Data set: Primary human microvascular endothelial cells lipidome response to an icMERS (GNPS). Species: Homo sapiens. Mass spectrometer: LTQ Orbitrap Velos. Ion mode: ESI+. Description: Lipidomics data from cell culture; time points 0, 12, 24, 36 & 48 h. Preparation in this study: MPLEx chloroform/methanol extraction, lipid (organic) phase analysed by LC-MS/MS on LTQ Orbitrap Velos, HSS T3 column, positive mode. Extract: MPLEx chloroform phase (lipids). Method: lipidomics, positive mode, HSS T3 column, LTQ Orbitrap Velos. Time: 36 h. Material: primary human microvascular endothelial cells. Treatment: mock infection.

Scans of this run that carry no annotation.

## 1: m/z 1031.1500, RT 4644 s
- 211.2623 3%
- 254.1130 4%
- 378.2938 4%
- 760.7328 3%
- 989.9575 3%
- 1012.2964 4%
- 1013.9491 100%
- 1014.6493 5%

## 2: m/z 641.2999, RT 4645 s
- 340.0481 10%
- 524.6611 7%
- 606.7280 4%
- 623.2431 19%
- 624.2997 100%

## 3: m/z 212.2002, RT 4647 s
- 139.0715 8%
- 140.1779 14%
- 142.1838 5%
- 150.1447 32%
- 152.1355 56%
- 153.1359 6%
- 166.2033 88%
- 171.2126 18%
- 194.1303 72%
- 195.2421 100%

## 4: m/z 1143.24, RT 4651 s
- 738.9111 16%
- 891.6561 15%
- 929.0778 11%
- 1041.3762 11%
- 1067.3546 26%
- 1086.0546 12%
- 1087.3595 14%
- 1108.4589 30%
- 1125.5347 100%
- 1126.3693 36%

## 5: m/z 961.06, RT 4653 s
- 352.3924 15%
- 353.3974 11%
- 633.7067 11%
- 646.7196 44%
- 647.7232 100%
- 648.7274 21%
- 651.7084 6%
- 942.0511 42%
- 943.0544 18%
- 961.0660 73%

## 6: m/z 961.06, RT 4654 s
- 661.7515 7%
- 687.6923 9%
- 703.8881 17%
- 704.7897 30%
- 925.9129 8%
- 926.8532 8%
- 942.2207 12%
- 943.1727 27%
- 944.0130 100%
- 944.9636 16%

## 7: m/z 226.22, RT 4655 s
- 58.0550 31%
- 100.1055 56%
- 141.1579 18%
- 166.1295 58%
- 169.2167 69%
- 180.1628 62%
- 183.9801 17%
- 193.1938 20%
- 194.2181 17%
- 208.2593 100%

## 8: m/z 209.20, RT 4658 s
- 139.1618 11%
- 148.9917 100%
- 166.1635 5%
- 167.0494 66%
- 190.9896 79%

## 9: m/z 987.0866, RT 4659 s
- 356.4212 4%
- 631.8513 6%
- 649.6498 5%
- 659.6757 4%
- 687.9316 4%
- 720.1735 3%
- 952.3407 5%
- 969.0290 27%
- 970.1259 100%

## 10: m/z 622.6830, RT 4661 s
- 267.2664 3%
- 296.3314 7%
- 300.3257 11%
- 310.3469 3%
- 323.3281 3%
- 338.3762 3%
- 352.3926 6%
- 366.4082 3%
- 604.6765 20%
- 622.6861 100%

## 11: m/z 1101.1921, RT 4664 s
- 201.1266 65%
- 265.0418 37%
- 292.0659 36%
- 564.6586 44%
- 657.8082 40%
- 830.7611 36%
- 901.3018 44%
- 931.5671 40%
- 1069.2115 43%
- 1101.1978 100%

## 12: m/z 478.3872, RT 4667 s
- 296.3084 8%
- 309.3329 7%
- 334.3790 6%
- 409.4059 6%
- 420.6733 11%
- 421.3323 7%
- 443.3627 15%
- 446.1652 8%
- 460.3089 100%
- 461.2971 46%

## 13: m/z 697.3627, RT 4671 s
- 305.2619 35%
- 340.1100 23%
- 580.7237 82%
- 621.6190 8%
- 635.2407 6%
- 639.6694 6%
- 661.6526 6%
- 678.4407 15%
- 679.7440 47%
- 680.5240 100%

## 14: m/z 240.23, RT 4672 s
- 123.1576 16%
- 124.0189 19%
- 128.0739 15%
- 151.1522 17%
- 155.1493 18%
- 180.1826 82%
- 181.1366 95%
- 182.0375 93%
- 194.2075 100%
- 223.1450 34%

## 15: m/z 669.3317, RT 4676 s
- 277.2269 6%
- 295.2603 49%
- 339.9541 25%
- 552.7501 34%
- 651.0046 8%
- 652.2019 100%

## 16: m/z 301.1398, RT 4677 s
- 95.1092 2%
- 112.9681 2%
- 124.0353 2%
- 165.1391 2%
- 240.2321 11%
- 245.0764 2%
- 282.3154 11%
- 283.3193 4%
- 301.1403 100%

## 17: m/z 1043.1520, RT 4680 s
- 428.3484 5%
- 687.6976 7%
- 715.7617 9%
- 736.3569 6%
- 951.0452 5%
- 983.2313 5%
- 1007.5203 13%
- 1008.4846 13%
- 1025.4492 64%
- 1026.2999 100%

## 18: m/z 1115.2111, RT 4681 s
- 1097.2177 9%
- 1098.2219 100%

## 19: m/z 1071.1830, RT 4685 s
- 370.4427 7%
- 523.8370 5%
- 775.6949 9%
- 987.2601 5%
- 1011.5540 6%
- 1013.2988 6%
- 1036.4075 11%
- 1052.5391 10%
- 1053.4919 67%
- 1054.2770 100%

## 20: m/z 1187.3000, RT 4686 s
- 867.4072 7%
- 906.3900 7%
- 1132.2268 15%
- 1138.3102 8%
- 1151.5021 17%
- 1169.3217 66%
- 1170.1732 8%
- 1184.3192 10%
- 1185.2128 9%
- 1187.2827 100%

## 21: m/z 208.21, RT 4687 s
- 68.9562 5%
- 137.9914 6%
- 145.1786 25%
- 149.1482 76%
- 162.0645 14%
- 167.1380 100%
- 191.2045 42%
- 192.1957 8%

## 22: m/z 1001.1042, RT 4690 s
- 282.3067 6%
- 394.4310 4%
- 458.5109 4%
- 459.3043 3%
- 808.2173 9%
- 860.6307 4%
- 942.7782 4%
- 966.2325 9%
- 983.2934 53%
- 984.1630 100%

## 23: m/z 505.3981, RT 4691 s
- 253.1203 17%
- 375.3536 19%
- 393.2096 26%
- 431.0288 23%
- 432.4317 16%
- 447.2706 35%
- 448.3555 34%
- 487.4866 100%
- 488.4847 47%
- 489.3271 17%

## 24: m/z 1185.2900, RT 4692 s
- 1127.4003 16%
- 1129.3584 18%
- 1132.3854 64%
- 1135.3268 16%
- 1138.4622 37%
- 1145.3655 19%
- 1148.8579 19%
- 1150.1277 23%
- 1167.4441 100%
- 1168.3445 61%

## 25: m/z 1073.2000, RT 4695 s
- 985.7607 9%
- 988.6013 6%
- 1001.4554 6%
- 1011.0377 5%
- 1013.9584 5%
- 1028.7184 9%
- 1037.6257 5%
- 1053.7408 6%
- 1055.1180 40%
- 1056.1802 100%

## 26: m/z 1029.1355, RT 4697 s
- 265.2289 4%
- 295.2581 3%
- 931.1830 4%
- 993.3739 7%
- 1010.9485 27%
- 1012.0991 100%

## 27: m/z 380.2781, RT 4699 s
- 169.0266 63%
- 268.1863 52%
- 293.1971 24%
- 294.2883 22%
- 301.3246 21%
- 338.1971 31%
- 344.2963 28%
- 362.3438 100%
- 363.2477 94%
- 371.1925 57%

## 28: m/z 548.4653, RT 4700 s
- 297.7927 10%
- 306.2704 25%
- 313.3079 13%
- 414.8971 15%
- 456.2782 10%
- 489.2754 13%
- 490.2701 90%
- 491.3727 15%
- 530.4221 74%
- 531.4739 100%

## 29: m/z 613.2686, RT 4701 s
- 239.2575 42%
- 340.1353 16%
- 356.2374 5%
- 357.1386 7%
- 358.3268 6%
- 496.7443 6%
- 578.1740 6%
- 594.7991 7%
- 595.6768 25%
- 596.3481 100%

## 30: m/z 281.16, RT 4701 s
- 104.0880 16%
- 109.1015 19%
- 113.0111 16%
- 117.9268 18%
- 121.8831 17%
- 139.8505 18%
- 149.0231 93%
- 150.0268 100%
- 151.0278 89%
- 241.9860 20%
